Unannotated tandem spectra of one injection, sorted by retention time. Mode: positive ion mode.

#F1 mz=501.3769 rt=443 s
112.1197 / 1938; 123.1168 / 1111; 133.0470 / 1705; 167.0340 / 1576; 178.1141 / 1370;
179.0721 / 1344; 183.0755 / 1111; 202.9179 / 1292; 223.0263 / 1886; 233.0772 / 1111;
261.1140 / 1731; 311.2479 / 1421; 377.2036 / 1318; 401.2484 / 1060; 425.3026 / 1318;
426.2284 / 1886; 458.2780 / 1240; 482.3767 / 2067; 498.2494 / 1240; 498.3042 / 1060;
499.3642 / 9639; 501.3781 / 10000

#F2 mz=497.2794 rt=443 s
99.1224 / 2925; 195.1310 / 2402; 243.1389 / 3013; 245.1355 / 2445; 261.0872 / 2358;
261.2261 / 3101; 285.0814 / 3450; 289.1446 / 2664; 297.1031 / 2445; 325.1996 / 2271;
365.1599 / 3145; 365.1970 / 2620; 365.4437 / 2184; 379.2530 / 2795; 393.1908 / 2795;
443.3373 / 2271; 477.3623 / 2271; 479.3366 / 4104; 479.3773 / 2358; 495.2657 / 10000;
495.3246 / 3667; 495.3882 / 3450

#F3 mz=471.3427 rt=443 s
108.0839 / 1765; 109.1047 / 2284; 111.1140 / 1937; 122.1049 / 2076; 141.0912 / 1799;
149.1255 / 2145; 171.1210 / 2318; 179.1071 / 1903; 188.1387 / 1730; 233.1178 / 1696;
251.1721 / 2284; 259.2058 / 2388; 261.1080 / 2837; 289.2410 / 2561; 293.2855 / 2976;
312.2722 / 1973; 327.0921 / 2595; 339.2596 / 2041; 453.3227 / 1973; 454.3136 / 2145;
469.3427 / 5156; 471.3368 / 10000

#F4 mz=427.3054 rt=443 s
109.0807 / 4559; 121.0914 / 4043; 151.1528 / 3602; 173.0940 / 3676; 177.1550 / 4043;
187.1306 / 4191; 203.1028 / 3895; 205.1518 / 3602; 215.1139 / 3750; 225.0724 / 4778;
251.1754 / 3895; 260.2010 / 4633; 287.0947 / 4559; 288.1564 / 4117; 325.2434 / 4336;
393.2793 / 4117; 394.3724 / 3750; 397.3608 / 3750; 408.3192 / 6028; 409.3528 / 6176;
425.2751 / 10000; 425.3532 / 7352

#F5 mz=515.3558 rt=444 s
114.1363 / 725; 133.0666 / 850; 133.0845 / 825; 185.1899 / 725; 193.1147 / 575;
215.1629 / 537; 231.1841 / 687; 247.0983 / 862; 255.0397 / 850; 263.1603 / 725;
277.1099 / 525; 301.2201 / 525; 325.2400 / 550; 365.1527 / 675; 386.2307 / 525;
463.2964 / 775; 496.4134 / 625; 512.2254 / 575; 512.4720 / 737; 513.2900 / 750;
513.3547 / 1475; 515.3618 / 10000

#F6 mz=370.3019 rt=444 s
112.9123 / 3931; 121.0991 / 10000; 160.1165 / 5381; 207.0364 / 4700; 255.2155 / 5043;
261.2686 / 3503; 265.2143 / 5981; 271.1902 / 3674; 271.2553 / 3333; 286.2652 / 2819;
290.1505 / 5638; 309.2021 / 3333; 324.3104 / 3674; 324.3599 / 4871; 329.2495 / 1880;
354.9420 / 4272; 363.1658 / 2051; 368.1382 / 3503; 368.3100 / 2905; 368.3705 / 1452

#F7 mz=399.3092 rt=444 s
89.0607 / 1478; 95.0854 / 1417; 129.0903 / 769; 141.0915 / 870; 161.1298 / 1519;
167.1115 / 850; 215.1807 / 870; 247.2351 / 1396; 305.2315 / 729; 354.1873 / 789;
355.1085 / 729; 362.3387 / 1174; 371.2274 / 1215; 379.3173 / 2207; 379.3426 / 1396;
380.3042 / 749; 381.3292 / 870; 382.3278 / 1012; 382.3696 / 1113; 397.2762 / 1276;
397.3452 / 1821; 399.3107 / 10000

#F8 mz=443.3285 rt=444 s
95.0811 / 1305; 111.1197 / 1648; 127.0822 / 1373; 133.1028 / 1418; 143.1003 / 1578;
145.1048 / 1693; 149.1219 / 2563; 199.1470 / 1373; 203.0846 / 1282; 233.0767 / 2128;
247.2319 / 1373; 290.2498 / 1510; 303.2514 / 1259; 423.3190 / 1670; 425.3042 / 1510;
425.3301 / 2494; 427.2893 / 1418; 441.2672 / 1876; 441.2947 / 2815; 441.3349 / 2402;
441.3697 / 2472; 443.3276 / 10000

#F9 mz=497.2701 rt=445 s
85.1052 / 196; 227.1419 / 280; 231.2201 / 136; 241.1496 / 138; 261.1093 / 288;
277.2126 / 336; 283.2570 / 140; 311.2531 / 146; 367.1497 / 153; 369.1357 / 134;
385.1330 / 297; 386.1456 / 173; 400.2510 / 163; 441.2093 / 1279; 442.2117 / 363;
443.2192 / 134; 457.3180 / 163; 481.3480 / 257; 495.1941 / 140; 495.2585 / 213;
495.3622 / 393; 497.2711 / 10000

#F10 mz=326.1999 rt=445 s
111.1160 / 10000; 125.0909 / 6077; 135.0735 / 6204; 137.1151 / 5569; 189.1301 / 5569;
192.0970 / 5442; 219.0297 / 4558; 283.2513 / 6327; 311.2912 / 2406; 320.0827 / 4177

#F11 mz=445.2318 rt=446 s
143.0732 / 900; 157.0998 / 709; 161.1474 / 859; 173.1275 / 818; 180.0491 / 818;
231.0988 / 723; 237.1520 / 846; 253.1415 / 1268; 255.1304 / 832; 259.0268 / 818;
264.2722 / 764; 301.2328 / 928; 316.7159 / 778; 318.1576 / 887; 339.2898 / 723;
343.2678 / 764; 385.3615 / 778; 389.1771 / 1310; 403.3529 / 846; 427.2995 / 1132;
443.3320 / 10000; 445.2255 / 6099

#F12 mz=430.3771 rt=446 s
107.0813 / 3999; 109.0593 / 3839; 109.1026 / 3783; 169.0453 / 4487; 173.1358 / 3947;
175.1125 / 10000; 176.1204 / 3783; 189.1387 / 5676; 197.1443 / 4055; 213.1600 / 7190;
219.2111 / 3947; 243.0846 / 5080; 247.2373 / 5244; 276.2610 / 3783; 285.2214 / 3891;
329.2781 / 4163; 355.2039 / 4324; 393.3437 / 3891; 411.3528 / 8270; 411.3714 / 6973;
412.3713 / 6214; 428.3043 / 6214

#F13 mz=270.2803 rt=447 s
109.1073 / 449; 123.1156 / 449; 139.1123 / 537; 143.1122 / 938; 155.1140 / 547;
155.1691 / 381; 163.1265 / 352; 171.1320 / 469; 186.1749 / 752; 187.1084 / 361;
251.2170 / 254; 251.2397 / 527; 270.2797 / 10000

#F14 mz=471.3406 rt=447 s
149.0638 / 8151; 149.0961 / 7534; 169.1123 / 7036; 197.1370 / 5557; 231.1469 / 4816;
253.2407 / 10000; 257.1913 / 5062; 261.1023 / 6669; 299.1901 / 8518; 299.2657 / 4692;
333.1784 / 5803; 357.2528 / 4816; 393.3347 / 6423; 396.3265 / 4692; 417.3463 / 9016;
436.0825 / 6052; 447.2952 / 4446; 453.3141 / 7285; 453.3409 / 5928; 468.4236 / 4446;
469.3337 / 9633; 469.3889 / 5311

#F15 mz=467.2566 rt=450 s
155.1115 / 1981; 157.0721 / 1158; 158.1076 / 1403; 185.0420 / 1128; 188.1124 / 1647;
188.1360 / 1830; 207.1368 / 1890; 215.0907 / 1738; 248.1644 / 1433; 251.1234 / 1219;
259.1699 / 1219; 300.0603 / 1189; 301.2201 / 1219; 315.2979 / 1708; 327.1750 / 1250;
328.3301 / 1342; 368.3502 / 1250; 369.2875 / 1677; 447.3109 / 1281; 451.3657 / 1189;
465.3407 / 1372; 467.2549 / 10000

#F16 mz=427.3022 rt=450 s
103.0492 / 6499; 111.1061 / 5697; 123.1081 / 8401; 143.0658 / 6698; 159.0946 / 5498;
161.1275 / 5598; 175.0893 / 5199; 189.1147 / 5901; 189.1547 / 5199; 191.1040 / 6001;
191.1726 / 6897; 201.1158 / 5398; 217.2008 / 5498; 239.1736 / 5299; 245.1121 / 5199;
245.1939 / 5398; 247.2442 / 10000; 329.3037 / 5398; 363.2791 / 5299; 367.3069 / 5498;
411.3548 / 9298; 425.3488 / 7600

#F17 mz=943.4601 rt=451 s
241.1472 / 397; 259.0317 / 720; 261.1267 / 387; 277.2240 / 371; 289.1422 / 344;
315.0960 / 1255; 317.2021 / 307; 349.1717 / 334; 428.2154 / 387; 445.0605 / 445;
497.7655 / 323; 499.2457 / 360; 501.2567 / 323; 527.2390 / 847; 545.2435 / 397;
601.1890 / 593; 601.3076 / 10000; 602.2421 / 614; 602.3143 / 2781; 603.2769 / 641;
603.3166 / 1017; 720.3115 / 312

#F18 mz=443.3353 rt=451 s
93.0648 / 1299; 109.0974 / 1929; 123.0713 / 1299; 159.1222 / 1497; 167.1381 / 1181;
178.1231 / 1555; 182.1341 / 1398; 201.1658 / 1752; 205.1901 / 1948; 217.2018 / 1260;
245.0737 / 1456; 250.1907 / 1476; 285.0400 / 1339; 287.2718 / 1299; 333.0908 / 1279;
343.3010 / 1260; 383.3356 / 2067; 423.3388 / 1851; 425.3781 / 1299; 426.3429 / 1516;
441.3130 / 2815; 443.3329 / 10000

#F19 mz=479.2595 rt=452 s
99.1173 / 5611; 100.0522 / 5511; 131.0729 / 6732; 150.1336 / 5100; 161.1348 / 7450;
174.1352 / 5814; 183.1031 / 5407; 187.1520 / 5918; 303.2658 / 6429; 323.1868 / 5100;
343.3168 / 6936; 349.1295 / 8057; 371.2652 / 5511; 380.7710 / 5204; 423.1918 / 6732;
423.3811 / 6018; 424.3759 / 6018; 441.3738 / 7550; 442.3614 / 6732; 455.1368 / 5407;
459.3152 / 5407; 459.3831 / 10000

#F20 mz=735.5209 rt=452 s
139.0489 / 407; 184.0778 / 423; 233.2059 / 439; 235.9498 / 423; 327.2185 / 487;
337.0635 / 583; 358.3622 / 567; 365.1357 / 2036; 383.9413 / 431; 421.2114 / 439;
422.2489 / 415; 453.1335 / 671; 517.2832 / 415; 518.2726 / 455; 555.4146 / 527;
572.4716 / 495; 717.4936 / 487; 732.5311 / 559; 732.5693 / 687; 732.9248 / 623;
733.5141 / 431; 735.5187 / 10000

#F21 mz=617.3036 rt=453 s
127.0770 / 6350; 133.0891 / 6567; 165.0752 / 3578; 191.0011 / 3795; 261.1080 / 10000;
265.2421 / 3795; 267.0884 / 4233; 275.0875 / 4527; 295.2188 / 4233; 297.0362 / 3650;
315.1003 / 7956; 337.1141 / 5839; 365.1363 / 3942; 375.1958 / 3795; 375.3229 / 3722;
393.0519 / 4161; 401.2801 / 4600; 527.3561 / 3795; 565.3965 / 3650; 599.4482 / 5111;
614.4166 / 3795; 615.4183 / 9634

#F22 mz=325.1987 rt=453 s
97.0627 / 299; 115.0429 / 457; 153.0210 / 188; 223.2082 / 334; 224.2217 / 311;
233.1403 / 141; 247.2363 / 182; 256.2438 / 246; 269.1391 / 299; 270.9894 / 235;
277.0914 / 287; 298.1754 / 258; 307.1984 / 205; 307.2730 / 188; 323.2141 / 147;
323.2815 / 264; 325.1974 / 10000

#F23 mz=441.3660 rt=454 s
115.0807 / 5625; 124.0073 / 4623; 163.1527 / 4060; 171.1019 / 5062; 191.1777 / 6123;
205.1882 / 4686; 215.1801 / 4126; 232.2019 / 5000; 235.1675 / 6375; 245.2195 / 4623;
254.1953 / 3874; 257.2322 / 4561; 263.2095 / 4126; 269.1530 / 4561; 383.2882 / 5249;
405.3416 / 9371; 423.3716 / 10000; 424.3665 / 5062; 425.3263 / 9433; 426.3838 / 4312;
439.3059 / 4375; 439.3506 / 6873

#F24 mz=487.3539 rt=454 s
135.1209 / 1420; 141.1565 / 1420; 149.1279 / 1666; 157.0728 / 2284; 165.0990 / 2377;
189.0854 / 1080; 207.0351 / 1852; 229.1558 / 864; 231.1186 / 895; 298.2708 / 1049;
313.2091 / 895; 313.2227 / 1049; 357.2747 / 1327; 395.3420 / 957; 401.2935 / 1173;
453.3484 / 957; 469.2980 / 1327; 484.3721 / 1389; 485.3008 / 1111; 485.3622 / 1790;
485.3958 / 2253; 487.3584 / 10000

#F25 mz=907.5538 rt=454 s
99.0800 / 607; 149.0636 / 662; 171.1003 / 825; 209.0677 / 607; 227.1364 / 781;
243.1633 / 694; 245.1378 / 673; 284.1123 / 705; 305.1821 / 727; 383.2812 / 889;
446.3231 / 629; 469.2822 / 597; 589.3069 / 955; 590.3068 / 1204; 591.2698 / 705;
591.3121 / 673; 671.3008 / 607; 886.5471 / 825; 905.4962 / 770; 905.5366 / 857;
905.5897 / 770; 907.5593 / 10000

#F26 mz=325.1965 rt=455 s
167.0828 / 242; 172.9773 / 248; 187.1080 / 267; 228.1543 / 367; 248.1842 / 404;
284.2700 / 298; 303.2003 / 398; 325.1974 / 10000

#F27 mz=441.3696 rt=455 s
119.0877 / 1869; 125.1008 / 1892; 152.0889 / 1705; 155.1014 / 1542; 171.1155 / 2336;
175.1451 / 1915; 187.1396 / 1986; 191.1819 / 4602; 193.1535 / 2360; 201.1573 / 1565;
219.1762 / 2454; 269.2156 / 1636; 345.2793 / 2009; 382.3146 / 1613; 405.3530 / 4136;
406.3674 / 1846; 423.3350 / 4580; 423.3668 / 4648; 424.3012 / 1542; 424.3599 / 1776;
439.3168 / 1659; 441.3633 / 10000

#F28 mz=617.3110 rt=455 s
133.0872 / 896; 170.1260 / 1094; 177.1504 / 856; 219.1440 / 1054; 240.9883 / 712;
243.2130 / 712; 260.0416 / 738; 269.1389 / 922; 275.0289 / 790; 302.2049 / 712;
315.0950 / 2715; 331.0775 / 790; 353.1365 / 962; 389.1513 / 1054; 401.2798 / 1146;
405.1176 / 922; 543.2232 / 1002; 561.2381 / 1608; 614.4445 / 790; 615.4084 / 922;
615.4446 / 1608; 617.3067 / 10000

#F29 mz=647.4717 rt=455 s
90.0647 / 365; 106.0351 / 365; 109.0708 / 359; 163.0627 / 352; 175.1442 / 372;
207.0644 / 333; 207.0946 / 641; 250.1159 / 718; 257.1505 / 359; 267.1501 / 340;
308.1858 / 295; 329.2283 / 346; 337.0966 / 3652; 388.2818 / 474; 401.2187 / 410;
441.3491 / 602; 644.3742 / 346; 644.4848 / 385; 645.3387 / 807; 645.4220 / 814;
645.9494 / 307; 647.4626 / 10000

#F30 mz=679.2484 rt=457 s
143.1078 / 677; 233.1431 / 341; 244.1001 / 353; 245.1952 / 378; 272.0497 / 467;
274.1696 / 419; 307.8752 / 396; 309.2402 / 378; 337.0315 / 371; 337.0609 / 1115;
337.1041 / 4607; 338.0961 / 1162; 365.1306 / 10000; 366.1387 / 1390; 367.1268 / 414;
441.1086 / 401; 459.2248 / 378; 489.4362 / 384; 523.3464 / 401; 675.4791 / 353;
676.4634 / 599; 677.4449 / 1271

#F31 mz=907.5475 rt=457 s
125.0036 / 6503; 127.0672 / 6303; 133.0864 / 8602; 203.0244 / 6303; 229.1405 / 5802;
257.0733 / 7300; 281.1573 / 5701; 307.1576 / 10000; 350.1132 / 6002; 385.1344 / 6899;
443.3126 / 6503; 459.2632 / 6102; 490.3295 / 6403; 503.2515 / 5802; 503.2630 / 6002;
551.3145 / 6403; 585.3583 / 5902; 587.2947 / 7199; 591.2988 / 5701; 706.4377 / 6102;
905.0449 / 5701; 905.5522 / 7300

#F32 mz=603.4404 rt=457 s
81.0261 / 387; 105.0606 / 493; 117.0741 / 462; 175.1332 / 412; 191.1754 / 399;
193.1086 / 412; 229.1440 / 424; 243.2094 / 412; 259.0358 / 587; 313.1763 / 424;
315.1018 / 1167; 316.0458 / 468; 337.1105 / 637; 411.3500 / 543; 527.2057 / 662;
528.2153 / 475; 584.3566 / 437; 600.3516 / 399; 600.4349 / 706; 601.3076 / 4033;
601.4465 / 537; 603.4465 / 10000

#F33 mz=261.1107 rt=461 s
260.1178 / 111; 261.0146 / 428; 261.0568 / 1230; 261.1086 / 10000

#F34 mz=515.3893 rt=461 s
95.0811 / 781; 161.1300 / 1376; 189.1277 / 743; 191.1732 / 725; 203.1041 / 725;
219.1050 / 1208; 233.0699 / 1431; 239.1304 / 1301; 239.1894 / 1003; 239.2397 / 1041;
245.1429 / 1394; 251.1315 / 855; 257.2428 / 800; 284.1223 / 1190; 311.1183 / 948;
357.2385 / 873; 429.1946 / 1078; 439.2759 / 1301; 496.3784 / 967; 499.3071 / 911;
513.3607 / 2323; 515.3879 / 10000

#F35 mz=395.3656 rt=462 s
109.0944 / 6001; 133.0706 / 5053; 133.0995 / 10000; 137.0785 / 7791; 143.0890 / 4423;
145.0919 / 6949; 149.1310 / 6213; 157.0996 / 6949; 161.1291 / 5686; 171.1096 / 4105;
183.1076 / 4738; 193.0224 / 6213; 201.1624 / 8946; 213.1745 / 4211; 271.1490 / 4423;
271.1960 / 3790; 279.1659 / 5159; 283.2097 / 6525; 289.3020 / 4002; 316.2678 / 6107;
377.2681 / 4844; 393.2797 / 4002

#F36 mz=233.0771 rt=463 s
178.0735 / 987; 233.0742 / 10000

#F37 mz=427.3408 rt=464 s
95.0420 / 4803; 109.0662 / 4017; 111.1007 / 4724; 121.1042 / 6850; 135.0664 / 5986;
197.0459 / 3857; 216.1433 / 4330; 217.1495 / 5673; 223.1500 / 4962; 275.2235 / 3938;
281.2156 / 3938; 282.2601 / 4095; 290.1865 / 4017; 291.2123 / 7245; 299.2446 / 5276;
327.2806 / 5435; 385.2653 / 4724; 393.3165 / 5986; 394.2886 / 4173; 411.3552 / 8898;
425.3246 / 8822; 425.3470 / 10000

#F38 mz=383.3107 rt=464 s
78.0200 / 275; 256.0668 / 250; 284.1706 / 367; 291.2198 / 334; 294.1598 / 467;
304.2319 / 592; 306.2868 / 325; 338.2877 / 709; 338.3505 / 417; 339.3123 / 459;
339.3530 / 325; 340.3494 / 617; 359.1790 / 492; 361.1773 / 475; 366.0517 / 417;
366.2769 / 400; 368.1913 / 342; 368.3251 / 400; 368.3572 / 726; 381.2841 / 434;
381.3574 / 384; 383.3133 / 10000

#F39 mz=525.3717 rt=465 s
95.0571 / 229; 100.0806 / 211; 127.1377 / 200; 153.0433 / 182; 163.0675 / 317;
180.1178 / 288; 211.1369 / 186; 241.0834 / 211; 261.1511 / 178; 275.2239 / 193;
307.1871 / 208; 385.1345 / 295; 395.2631 / 240; 425.2621 / 197; 431.2711 / 182;
437.2364 / 197; 507.3447 / 237; 507.3828 / 175; 508.3986 / 284; 523.3330 / 379;
523.3568 / 357; 525.3774 / 10000

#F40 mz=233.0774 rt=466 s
233.0387 / 1924; 233.0760 / 10000

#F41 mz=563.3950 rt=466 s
123.0391 / 1776; 124.0488 / 1891; 155.0865 / 1833; 155.1805 / 2035; 177.1015 / 2551;
207.0856 / 2551; 207.1349 / 7222; 249.0912 / 1748; 249.1375 / 3267; 251.1283 / 2235;
265.2420 / 3237; 267.1437 / 10000; 268.1269 / 1776; 283.2576 / 4670; 298.1387 / 8423;
299.1251 / 2522; 325.2161 / 2063; 338.2219 / 2120; 394.2021 / 1776; 396.2223 / 1863;
482.3637 / 1920; 561.1992 / 2292

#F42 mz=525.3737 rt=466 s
124.9913 / 1343; 132.0772 / 1703; 143.1080 / 1343; 161.1240 / 1655; 193.1241 / 1103;
195.1113 / 1247; 212.1037 / 1271; 217.1083 / 1223; 219.0701 / 1295; 245.1898 / 1439;
253.2529 / 1103; 263.0661 / 1415; 277.2153 / 1511; 293.2075 / 1199; 351.1917 / 1606;
369.2122 / 1534; 393.3636 / 1318; 484.3805 / 1079; 507.3395 / 1367; 523.3522 / 2974;
523.4119 / 1295; 525.3682 / 10000

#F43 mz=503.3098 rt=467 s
109.1035 / 949; 175.1265 / 966; 175.1561 / 916; 177.0070 / 916; 227.1056 / 1729;
227.1247 / 2542; 245.1402 / 2932; 246.1419 / 2373; 249.1367 / 898; 252.1389 / 1034;
258.2404 / 932; 271.1135 / 983; 309.2377 / 881; 309.2594 / 1051; 313.2701 / 3508;
314.2766 / 983; 429.2100 / 983; 429.2427 / 1288; 461.3062 / 1068; 483.3688 / 2085;
484.3605 / 1169; 503.3126 / 10000

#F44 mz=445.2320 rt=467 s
96.0865 / 1451; 141.1308 / 1382; 147.1225 / 1241; 163.0880 / 1405; 175.1472 / 1476;
179.0598 / 1194; 190.1678 / 1359; 203.1870 / 1288; 217.1580 / 1499; 219.0710 / 1241;
233.0860 / 1733; 233.1057 / 1265; 258.9854 / 1359; 259.2496 / 1241; 263.2173 / 1265;
285.2105 / 1851; 305.1562 / 1288; 331.1782 / 1311; 385.3551 / 1545; 389.1450 / 1897;
389.1695 / 1265; 443.3302 / 10000

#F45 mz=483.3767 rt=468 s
91.0620 / 484; 97.1088 / 350; 121.0670 / 421; 125.0960 / 312; 141.1603 / 433;
162.1392 / 382; 177.1687 / 248; 182.1139 / 299; 183.1375 / 370; 193.1136 / 357;
195.1049 / 478; 229.1424 / 363; 241.1434 / 427; 255.1953 / 357; 273.2259 / 299;
330.7462 / 293; 353.2758 / 325; 429.2774 / 319; 441.2694 / 280; 465.3742 / 280;
481.3627 / 1707; 483.3742 / 10000

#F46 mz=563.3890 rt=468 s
122.0398 / 1891; 177.0829 / 2307; 177.1626 / 2629; 207.1300 / 10000; 208.1126 / 2886;
208.1371 / 2820; 227.1299 / 1763; 233.1154 / 2340; 249.1316 / 1794; 249.1525 / 2404;
251.1293 / 8813; 261.1129 / 4358; 265.2559 / 1859; 266.1042 / 2340; 267.1564 / 4136;
283.2604 / 2435; 298.0451 / 1891; 298.1374 / 9102; 313.2642 / 2084; 323.0867 / 2372;
561.2887 / 1763; 563.3925 / 8428

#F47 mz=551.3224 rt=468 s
125.0572 / 1200; 171.0782 / 1124; 175.1331 / 972; 177.1071 / 972; 197.1262 / 1010;
237.1220 / 972; 241.1920 / 933; 262.1233 / 1448; 267.1283 / 1410; 269.1679 / 1010;
319.0279 / 1067; 331.2506 / 1067; 355.2470 / 1105; 366.1341 / 1238; 380.3038 / 933;
382.1949 / 1028; 449.2624 / 1276; 477.2358 / 1143; 548.3993 / 991; 549.1047 / 1028;
549.3323 / 3010; 551.3254 / 10000

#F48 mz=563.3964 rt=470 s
107.0900 / 1698; 123.1200 / 1279; 165.0960 / 1768; 201.1150 / 1558; 207.0988 / 2070;
207.1327 / 10000; 208.1376 / 1395; 249.1335 / 2279; 250.1525 / 1884; 251.0839 / 1558;
251.1014 / 2279; 251.1255 / 2744; 252.1183 / 1418; 261.1130 / 1581; 263.2414 / 1442;
267.1547 / 3535; 281.1446 / 1558; 293.1776 / 1721; 298.1203 / 1907; 298.1412 / 1837;
411.3591 / 1930; 563.3950 / 5093

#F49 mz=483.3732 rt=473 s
109.1011 / 567; 117.0955 / 614; 137.0954 / 500; 143.0966 / 548; 165.1309 / 472;
181.0465 / 453; 183.1070 / 500; 201.1580 / 585; 254.1968 / 519; 271.0575 / 482;
293.2752 / 463; 342.2902 / 538; 389.1338 / 519; 441.2879 / 642; 444.3902 / 482;
449.3905 / 482; 465.3899 / 1124; 480.4366 / 482; 481.2822 / 680; 481.3320 / 1426;
481.3733 / 3125; 483.3799 / 10000

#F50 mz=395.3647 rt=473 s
81.0711 / 1564; 97.0638 / 1185; 105.0568 / 1185; 126.0983 / 1825; 158.1018 / 1588;
167.0974 / 1090; 169.1076 / 1351; 185.1170 / 1659; 187.1173 / 1256; 189.1105 / 1256;
199.1512 / 1114; 203.1579 / 1422; 207.2034 / 1208; 213.1692 / 1161; 221.2347 / 1232;
227.1641 / 1256; 233.2067 / 1707; 287.2540 / 1445; 377.3088 / 1138; 379.2854 / 1232;
393.3437 / 1161; 395.3611 / 10000

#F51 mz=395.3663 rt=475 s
105.0691 / 3152; 123.1125 / 2032; 135.1152 / 1416; 135.9888 / 1826; 150.1152 / 1484;
159.1215 / 1849; 163.1463 / 1598; 173.1322 / 1576; 175.1375 / 1506; 187.1413 / 1461;
201.1434 / 1530; 201.1710 / 1598; 214.1649 / 1461; 241.1961 / 2009; 250.1693 / 1530;
257.1646 / 1416; 261.2424 / 1370; 271.2427 / 3357; 301.2312 / 1873; 330.3329 / 1506;
354.3131 / 1370; 395.3611 / 10000

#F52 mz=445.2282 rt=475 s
109.1026 / 1242; 159.1163 / 2981; 161.0932 / 1636; 166.1563 / 1470; 181.1192 / 1221;
185.1302 / 1180; 187.1304 / 1180; 201.1666 / 1428; 236.1728 / 2463; 243.1427 / 1139;
260.1789 / 1698; 269.1456 / 1284; 287.1945 / 1698; 297.2163 / 1656; 343.2257 / 1305;
343.3012 / 1201; 368.2346 / 1077; 387.3335 / 1263; 425.3362 / 1490; 427.3013 / 1097;
442.3517 / 1139; 443.3286 / 10000

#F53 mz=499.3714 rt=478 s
97.1028 / 1044; 110.0990 / 965; 111.0845 / 807; 132.9601 / 775; 145.0976 / 854;
173.0603 / 870; 185.1131 / 1060; 193.1196 / 791; 217.1224 / 918; 225.0683 / 775;
261.1084 / 1962; 263.1149 / 1060; 283.2677 / 981; 294.1791 / 791; 343.2057 / 870;
367.3002 / 775; 385.3007 / 886; 456.2803 / 1124; 481.3765 / 1108; 482.4231 / 854;
497.3525 / 1503; 499.3686 / 10000

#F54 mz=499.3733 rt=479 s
125.0886 / 662; 175.1174 / 642; 183.0219 / 731; 209.1523 / 682; 211.0823 / 662;
215.1729 / 712; 223.0792 / 395; 227.1276 / 553; 248.2004 / 504; 289.1840 / 445;
297.1232 / 435; 313.2774 / 445; 322.2613 / 484; 357.1900 / 642; 365.1308 / 415;
453.3547 / 415; 457.7137 / 425; 465.4197 / 514; 497.2777 / 701; 497.3522 / 3547;
497.4191 / 474; 499.3738 / 10000

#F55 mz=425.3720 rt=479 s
119.0827 / 4661; 123.0712 / 4360; 133.1011 / 4812; 134.0984 / 4512; 151.1203 / 4587;
159.1220 / 4285; 167.1033 / 5562; 180.9890 / 10000; 215.1833 / 5713; 221.1733 / 4661;
229.1822 / 5186; 257.2207 / 7144; 283.2201 / 4436; 297.2573 / 4285; 299.1942 / 4285;
362.2385 / 4512; 409.3271 / 6240; 410.3269 / 4436; 423.1528 / 5488; 423.2823 / 8271;
423.3122 / 6768; 425.3689 / 9551

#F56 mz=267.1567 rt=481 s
91.0616 / 2522; 111.0778 / 2222; 245.0760 / 2350; 267.1539 / 10000

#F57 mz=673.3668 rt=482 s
117.0920 / 624; 175.1271 / 1226; 215.1788 / 711; 266.9621 / 809; 268.1637 / 711;
277.0652 / 766; 306.1633 / 919; 341.0760 / 678; 346.1411 / 722; 389.2606 / 755;
407.1892 / 1707; 407.2280 / 1422; 408.2120 / 1718; 431.1091 / 919; 434.2879 / 908;
543.2386 / 788; 599.2947 / 1433; 620.3009 / 667; 670.4413 / 624; 670.9621 / 908;
671.4739 / 2024; 673.3712 / 10000

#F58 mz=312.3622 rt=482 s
97.1000 / 1462; 149.0610 / 3982; 173.9612 / 1079; 212.1786 / 1127; 229.1997 / 959;
238.1662 / 1223; 239.2358 / 1151; 276.8736 / 1103; 293.2130 / 1247; 295.2735 / 935;
296.1561 / 959; 312.3641 / 10000

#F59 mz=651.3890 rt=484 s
115.0769 / 2234; 117.0880 / 3867; 175.1344 / 3101; 188.9924 / 2134; 207.0038 / 6968;
232.9861 / 6133; 234.1537 / 2200; 263.2264 / 2034; 278.9908 / 10000; 279.9896 / 2734;
287.0302 / 2134; 289.0482 / 2200; 307.0338 / 2134; 335.0545 / 5269; 337.0923 / 9902;
339.1125 / 4333; 409.1237 / 2134; 521.2705 / 3633; 577.3187 / 5835; 633.4639 / 2534;
649.4293 / 2300; 651.3821 / 3066

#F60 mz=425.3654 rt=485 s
105.0670 / 4958; 131.0831 / 5406; 175.1466 / 5589; 179.0929 / 4778; 180.9847 / 10000;
187.1477 / 6401; 196.1748 / 4235; 205.1094 / 4686; 205.1459 / 7299; 215.1814 / 5949;
219.1439 / 5406; 232.2214 / 7843; 237.0406 / 4958; 242.2078 / 4958; 261.2125 / 6037;
293.1139 / 4686; 335.0889 / 5406; 367.1452 / 4958; 381.2501 / 6488; 405.3632 / 6037;
409.3415 / 8654; 423.3291 / 4507

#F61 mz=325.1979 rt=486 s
173.1448 / 955; 201.1853 / 892; 245.2299 / 433; 269.1168 / 739; 271.2124 / 714;
283.2569 / 586; 312.3807 / 790; 325.1971 / 10000

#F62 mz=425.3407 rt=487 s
97.0674 / 3904; 105.0746 / 3767; 109.0932 / 4247; 133.1057 / 5205; 135.1214 / 4863;
161.1360 / 4452; 175.1449 / 6918; 176.1481 / 3699; 180.9928 / 10000; 189.1609 / 4658;
203.1808 / 8767; 207.1772 / 4247; 217.1476 / 4247; 219.2117 / 3767; 223.0656 / 4863;
246.1984 / 5274; 267.1501 / 3699; 273.2253 / 4247; 301.2484 / 4041; 311.1357 / 3836;
379.3228 / 3836; 408.3702 / 5342

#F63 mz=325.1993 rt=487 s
187.0818 / 9418; 213.1150 / 6344; 215.1452 / 3846; 261.8778 / 7116; 269.1305 / 10000;
285.2510 / 8267

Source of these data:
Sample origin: Homo sapiens
Mass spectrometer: maXis
Preparation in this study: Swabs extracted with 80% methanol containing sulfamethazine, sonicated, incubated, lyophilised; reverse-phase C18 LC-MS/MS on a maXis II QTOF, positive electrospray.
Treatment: decomposition of donor body outdoors
Material: skin swab
Method: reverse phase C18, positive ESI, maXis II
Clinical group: deceased
Extract: 80% methanol
Project: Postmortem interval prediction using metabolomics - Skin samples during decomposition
